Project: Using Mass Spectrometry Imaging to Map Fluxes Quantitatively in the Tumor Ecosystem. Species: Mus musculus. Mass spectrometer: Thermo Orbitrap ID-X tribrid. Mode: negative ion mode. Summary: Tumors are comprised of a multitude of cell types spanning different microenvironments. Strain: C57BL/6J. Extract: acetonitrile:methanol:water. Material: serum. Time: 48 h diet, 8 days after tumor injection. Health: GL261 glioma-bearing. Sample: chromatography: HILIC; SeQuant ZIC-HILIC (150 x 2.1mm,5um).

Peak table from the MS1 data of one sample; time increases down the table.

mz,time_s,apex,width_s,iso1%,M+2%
174.013,487,6.6e4,9,-,-
176.020,487,4.5e4,9,-,-
177.023,487,3.1e4,9,-,-
129.019,487,1.6e4,9,-,-
178.026,487,1.0e4,11,-,-
116.929,487,9.2e3,7,-,-
130.023,487,8.5e3,11,-,-
178.028,487,8.4e3,11,-,-
85.030,487,7.6e3,18,-,-
138.972,487,6.9e3,11,-,-
179.029,487,6.1e3,11,-,-
131.026,487,5.9e3,11,-,-
414.856,487,5.1e3,11,-,-
179.031,487,4.3e3,7,-,-
111.009,487,3.9e3,9,-,-
357.078,487,3.9e3,9,-,-
132.031,487,3.7e3,7,-,-
257.240,487,3.4e3,55,-,-
196.924,489,8.3e4,7,-,-
272.925,489,8.1e4,7,-,-
294.906,489,2.0e4,24,-,-
177.024,489,1.5e4,11,-,-
132.029,489,4.4e3,11,-,-
548.896,489,4.2e3,9,-,-
434.830,489,4.0e3,11,-,-
131.027,489,3.9e3,9,-,-
133.033,489,3.9e3,11,-,-
194.924,492,2.6e4,17,-,-
314.881,492,1.8e4,19,-,-
568.840,492,6.8e3,13,-,-
174.940,492,4.0e3,19,-,-
494.818,492,2.9e3,7,-,-
174.952,494,1.7e4,39,-,-
646.837,494,7.3e3,17,-,-
611.147,494,5.8e3,13,53,36
194.919,494,3.5e3,15,-,-
780.875,494,3.1e3,9,-,-
194.922,496,9.4e3,17,-,-
546.857,496,9.0e3,11,-,-
472.835,496,8.1e3,15,-,-
604.911,496,4.3e3,13,-,-
648.800,496,4.1e3,11,-,-
174.944,496,4.1e3,21,-,-
570.803,496,3.7e3,13,-,-
156.935,496,3.2e3,17,-,-
215.937,496,3.1e3,30,-,-
194.913,496,3.1e3,13,-,-
96.959,498,7.5e4,15,5,12
174.962,498,6.6e4,34,-,-
624.855,498,5.6e4,13,-,-
96.963,498,3.9e4,15,10,101
97.960,498,3.1e4,11,-,-
96.963,498,2.9e4,11,14,32
195.927,498,1.6e4,17,-,-
370.892,498,1.4e4,11,-,-
470.872,498,1.3e4,15,-,-
800.819,498,1.1e4,13,-,-
195.929,498,8.2e3,19,-,-
548.855,498,7.3e3,26,-,-
294.894,498,6.2e3,13,-,-
470.859,498,6.0e3,13,-,-
176.917,498,5.1e3,13,-,-
273.927,498,4.9e3,17,-,-
255.243,498,4.1e3,17,-,-
746.767,498,3.4e3,11,-,-
194.923,500,2.2e4,19,-,-
96.964,500,1.1e4,15,-,-
351.311,500,8.7e3,56,-,-
272.917,500,7.8e3,19,-,-
194.921,500,5.7e3,22,-,-
96.954,500,4.9e3,13,-,-
256.947,500,4.7e3,56,-,-
96.930,500,4.6e3,19,-,-
96.991,500,3.6e3,17,-,-
96.953,500,3.3e3,15,-,-
294.896,500,3.1e3,22,-,-
579.798,500,2.9e3,28,-,-
246.992,500,2.9e3,13,-,-
86.975,502,9.5e4,34,-,-
372.891,502,1.6e4,43,12,-
138.937,502,7.4e3,15,-,-
173.424,502,4.7e3,34,-,-
430.289,502,3.2e3,34,-,-
94.991,504,3.3e4,30,-,-
214.937,504,3.1e4,67,-,-
350.909,504,1.0e4,24,-,-
350.912,504,9.8e3,19,-,-
160.932,504,8.9e3,11,-,-
878.815,504,7.0e3,21,-,-
272.918,504,6.5e3,15,25,-
96.964,504,5.4e3,22,-,-
203.937,504,5.0e3,28,-,-
200.953,504,4.7e3,74,-,-
388.868,504,4.6e3,26,-,-
160.933,504,4.0e3,15,-,-
203.939,504,3.8e3,26,-,-
315.851,504,3.2e3,34,-,-
256.950,504,2.9e3,24,-,-
196.925,506,1.4e4,13,-,-
374.879,506,1.2e4,52,-,-
96.969,506,8.6e3,80,-,-
537.872,506,5.6e3,17,-,-
142.921,506,4.9e3,11,-,-
272.935,506,4.9e3,15,-,-
751.835,506,4.4e3,9,-,-
702.851,509,6.1e4,37,7,4
157.950,509,1.8e4,52,-,-
802.805,509,9.5e3,35,-,-
193.030,509,7.9e3,17,-,-
450.876,509,7.5e3,59,-,-
801.823,509,6.4e3,30,-,-
174.949,509,6.2e3,39,-,-
814.779,509,6.0e3,19,-,-
731.877,509,5.6e3,55,-,-
614.869,509,3.8e3,24,-,-
220.918,509,3.6e3,13,-,-
174.883,509,3.6e3,52,-,-
890.789,509,3.5e3,11,-,-
76.980,509,2.9e3,61,-,-
726.796,511,4.1e4,63,10,5
626.841,511,1.8e4,50,-,-
138.936,511,1.3e4,52,-,-
790.833,511,9.0e3,28,-,-
899.301,511,4.4e3,26,-,-
238.928,511,3.7e3,11,-,-
216.934,511,3.6e3,41,-,-
714.823,513,1.3e4,39,-,-
813.795,513,5.8e3,15,-,-
358.907,513,3.4e3,50,-,-
175.031,513,3.0e3,70,-,-
831.832,515,5.4e3,44,-,-
193.021,515,4.8e3,9,-,-
289.993,515,3.4e3,11,-,-
80.965,515,2.9e3,21,-,-
197.040,517,1.4e5,9,-,-
111.009,517,2.5e4,13,-,-
112.012,517,1.6e4,13,-,-
403.833,517,9.8e3,30,-,-
368.991,517,7.8e3,13,-,-
114.020,517,7.7e3,13,-,-
366.984,517,7.2e3,13,-,-
290.994,517,6.6e3,13,-,-
112.013,517,6.6e3,11,-,-
288.987,517,6.0e3,15,-,-
367.987,517,5.5e3,13,-,-
115.022,517,5.4e3,13,-,-
291.997,517,4.7e3,13,-,-
370.997,517,4.5e3,11,-,-
129.057,517,4.3e3,35,-,-
293.001,517,3.3e3,13,-,-
111.009,519,2.8e4,11,-,-
281.251,519,9.1e3,35,16,-
114.019,519,7.2e3,15,-,-
191.015,519,6.6e3,11,-,-
193.032,519,6.5e3,13,-,-
369.994,519,6.1e3,11,-,-
289.990,519,4.3e3,22,-,-
68.996,519,3.9e3,11,-,-
115.023,519,3.8e3,13,-,-
290.997,519,3.6e3,15,-,-
255.226,519,3.6e3,17,-,-
825.769,519,3.3e3,24,-,-
113.016,519,3.0e3,15,-,-
83.025,522,3.9e3,31,-,-
288.990,522,3.8e3,15,-,-
461.870,522,3.3e3,22,-,-
550.831,524,3.5e4,123,9,-
174.960,524,3.1e4,26,-,-
374.867,524,1.2e4,172,-,-
713.841,524,8.3e3,50,-,-
638.814,524,7.2e3,52,-,-
636.849,524,4.1e3,24,-,-
737.787,524,3.5e3,50,-,-
627.342,524,3.3e3,26,76,-
386.034,524,3.2e3,9,-,-
743.850,526,6.7e3,50,-,-
174.947,526,4.7e3,24,-,-
819.859,526,4.7e3,44,-,-
842.822,526,3.2e3,29,-,-
538.858,528,1.2e4,70,13,-
760.903,528,1.1e4,125,-,-
351.314,528,5.4e3,33,-,-
87.009,528,5.3e3,46,-,-
742.867,528,3.5e3,61,-,-
471.854,528,3.0e3,117,-,-
667.840,528,3.0e3,24,-,-
78.958,530,1.3e4,13,-,-
350.934,530,8.3e3,61,-,-
655.867,530,6.6e3,92,-,-
643.895,530,6.4e3,63,-,-
174.969,530,5.5e3,9,-,-
748.777,530,5.1e3,130,-,-
174.968,530,4.9e3,30,-,-
171.104,530,4.8e3,33,-,-
156.955,530,4.0e3,20,-,-
174.962,533,4.6e4,24,-,-
156.950,533,4.0e4,50,-,-
156.950,533,2.7e4,31,-,-
176.935,533,1.0e4,55,-,-
625.858,533,9.7e3,92,-,-
350.934,533,8.5e3,48,-,-
253.217,533,7.0e3,55,-,-
654.885,533,4.2e3,106,-,-
610.798,533,4.0e3,125,-,-
649.804,533,3.8e3,65,-,-
255.242,533,3.6e3,29,-,-
637.832,535,1.1e4,50,-,-
725.814,535,8.6e3,44,-,-
537.875,535,5.3e3,55,-,-
173.424,535,3.0e3,72,-,-
195.035,537,9.4e3,11,-,-
116.940,537,3.3e3,108,-,-
557.835,537,3.3e3,123,-,-
91.024,539,3.4e3,11,-,-
156.953,541,7.0e3,37,-,-
461.866,544,5.0e3,68,-,-
255.226,544,3.6e3,22,-,-
203.937,544,3.2e3,39,-,-
281.933,544,3.2e3,50,-,-
561.822,544,3.1e3,66,-,-
612.759,546,2.0e4,15,25,38
549.849,546,1.5e4,115,-,-
305.875,546,8.5e3,13,20,-
616.761,546,7.1e3,20,-,-
125.900,546,6.7e3,11,-,-
567.885,546,5.2e3,101,-,-
452.844,546,4.1e3,123,-,-
307.876,546,3.7e3,15,-,-
217.893,546,3.3e3,11,-,-
481.840,546,3.2e3,13,-,-
156.943,548,1.5e4,64,-,-
256.904,548,7.6e3,35,-,-
129.019,548,5.8e3,11,-,-
648.821,548,4.6e3,63,-,-
80.965,548,4.3e3,48,-,-
173.011,548,3.6e3,15,-,-
432.867,548,3.5e3,26,-,-
305.878,548,3.2e3,20,-,-
174.953,550,2.6e4,22,-,-
173.009,550,9.0e3,11,-,-
579.029,550,5.7e3,11,-,-
392.878,552,6.7e4,172,-,-
724.832,552,1.8e4,128,-,-
572.813,552,1.3e4,159,-,-
78.961,552,1.2e4,13,-,-
256.902,552,1.0e4,20,-,-
352.900,552,6.2e3,88,-,-
325.847,552,5.2e3,31,-,-
94.983,552,4.7e3,13,-,-
296.881,552,4.1e3,35,-,-
312.904,552,3.5e3,13,-,-
296.885,552,3.3e3,22,-,-
326.845,555,3.6e4,28,25,-
174.964,555,9.0e3,13,-,-
327.847,555,7.2e3,13,-,-
334.833,555,5.3e3,24,-,-
528.864,555,4.5e3,55,-,-
414.826,555,4.0e3,46,61,-
94.991,555,3.8e3,20,-,-
326.347,557,7.1e3,26,-,-
315.860,557,4.6e3,28,-,-
174.953,561,2.6e4,59,-,-
325.850,561,4.5e3,22,-,-
255.226,561,4.0e3,44,-,-
434.817,561,3.0e3,53,-,-
629.982,563,9.3e3,20,-,-
272.919,563,4.7e3,17,-,-
394.837,563,4.6e3,80,-,-
294.889,563,3.4e3,59,-,-
625.774,563,3.0e3,15,-,-
125.900,565,7.8e3,33,-,-
350.905,565,6.6e3,26,-,-
224.982,565,5.7e3,76,-,-
454.019,565,4.6e3,17,-,-
805.945,565,4.4e3,20,-,-
315.862,565,4.1e3,39,-,-
450.286,568,3.3e3,20,-,-
91.031,570,1.4e4,63,-,-
118.992,570,8.5e3,30,-,-
252.933,570,7.8e3,59,-,-
430.296,570,4.2e3,17,-,-
230.914,570,3.9e3,85,-,-
331.341,570,3.5e3,28,-,-
653.927,570,2.9e3,15,-,-
174.961,572,3.5e4,26,-,-
78.960,572,1.7e4,9,-,-
89.025,572,6.9e3,15,-,-
350.929,572,5.1e3,11,-,-
88.040,572,3.7e3,35,-,-
330.910,572,3.6e3,46,-,-
174.951,574,2.4e4,15,-,-
274.882,574,2.2e4,50,-,-
116.928,574,7.1e3,35,-,-
412.847,574,4.0e3,44,-,-
112.937,576,7.1e4,9,-,-
327.838,576,6.8e3,15,-,-
92.021,576,3.0e3,33,-,-
430.287,576,2.9e3,26,-,-
274.882,578,2.5e4,62,-,-
570.828,578,3.1e3,56,-,-
326.846,581,2.1e4,45,-,-
176.961,581,1.6e4,239,-,-
538.860,581,6.9e3,56,-,-
350.935,581,4.8e3,20,-,-
83.026,581,4.6e3,9,-,-
434.834,581,4.5e3,60,-,-
334.835,581,2.9e3,66,-,-
288.902,583,1.4e4,13,-,-
79.957,583,1.2e4,15,-,-
350.910,583,7.0e3,62,-,-
114.933,583,6.1e3,13,-,-
114.934,583,4.5e3,13,-,-
135.046,583,3.8e3,29,-,-
176.963,585,7.8e3,96,-,-
312.901,585,6.5e3,153,-,-
255.226,585,4.1e3,42,-,-
98.956,585,3.5e3,35,-,-
261.005,585,3.2e3,9,-,-
550.351,585,3.0e3,33,-,-
218.225,585,2.9e3,18,-,-
254.982,587,8.5e3,13,-,-
327.346,587,7.2e3,73,-,-
254.984,587,6.7e3,11,-,-
261.002,587,5.9e3,13,-,-
331.343,587,3.2e3,20,-,-
336.869,590,3.0e3,18,-,-
281.934,590,3.0e3,113,-,-
352.903,592,3.4e3,49,-,-
194.906,594,3.7e3,109,-,-
358.838,594,3.6e3,18,-,-
281.251,596,9.3e3,40,-,-
234.922,596,4.1e3,18,-,-
176.938,596,3.8e3,45,-,-
175.960,598,1.5e4,239,-,-
350.910,598,7.2e3,58,-,-
336.845,598,6.3e3,20,-,-
328.343,598,3.7e3,65,-,-
503.805,598,3.3e3,13,-,-
173.424,598,3.1e3,105,-,-
320.063,598,3.1e3,9,-,-
327.841,601,4.6e4,25,-,-
123.903,601,6.8e3,18,-,-
415.823,601,5.6e3,25,-,-
328.838,601,5.2e3,22,-,-
328.340,601,5.1e3,29,-,-
91.031,603,1.4e4,78,-,-
327.342,603,4.8e3,22,-,-
332.337,603,4.8e3,129,-,-
736.803,603,3.1e3,102,-,-
174.954,605,2.2e4,27,-,-
156.944,605,1.3e4,29,-,-
461.867,605,7.1e3,56,-,-
351.312,605,6.9e3,53,-,-
176.936,605,6.1e3,113,-,-
350.934,605,5.1e3,62,-,-
372.893,607,7.5e3,25,-,-
118.993,607,5.3e3,58,-,-
196.976,607,5.2e3,13,-,-
636.849,607,4.6e3,62,-,-
328.842,607,3.7e3,25,-,-
174.962,610,2.4e4,9,-,-
156.951,610,1.9e4,9,-,-
560.841,610,6.5e3,38,-,-
91.024,610,4.0e3,22,-,-
196.978,610,3.1e3,11,-,-
125.900,612,7.8e3,27,-,-
130.089,612,6.1e3,20,-,-
174.940,612,3.1e3,20,-,-
340.320,612,3.0e3,38,-,-
194.928,614,1.7e4,67,-,-
666.858,614,5.8e3,84,-,-
754.842,614,5.0e3,18,-,-
332.340,614,3.9e3,49,-,-
241.220,616,6.4e3,223,-,-
105.937,616,5.5e3,42,-,-
537.876,616,5.0e3,20,-,-
561.823,616,4.0e3,45,-,-
350.912,619,5.7e3,38,-,-
272.936,619,3.0e3,67,-,-
255.228,621,3.4e3,22,-,-
174.962,623,2.8e4,7,-,-
156.950,623,2.4e4,33,-,-
350.935,623,6.4e3,60,-,-
135.972,625,1.4e5,13,-,-
337.821,625,1.1e5,11,-,-
338.818,625,1.1e4,13,-,-
116.073,625,9.5e3,9,-,-
338.322,625,9.2e3,18,-,-
425.802,625,5.7e3,13,-,-
336.324,625,3.6e3,13,-,-
312.904,625,3.5e3,18,-,-
351.315,625,3.0e3,22,-,-
337.321,628,1.6e4,16,-,-
336.822,628,1.3e4,13,-,-
338.320,628,1.1e4,13,-,-
255.227,628,4.2e3,62,-,-
346.825,628,3.1e3,16,-,-
341.320,630,2.5e4,16,-,-
341.819,630,1.8e4,20,-,-
317.863,630,1.0e4,51,-,-
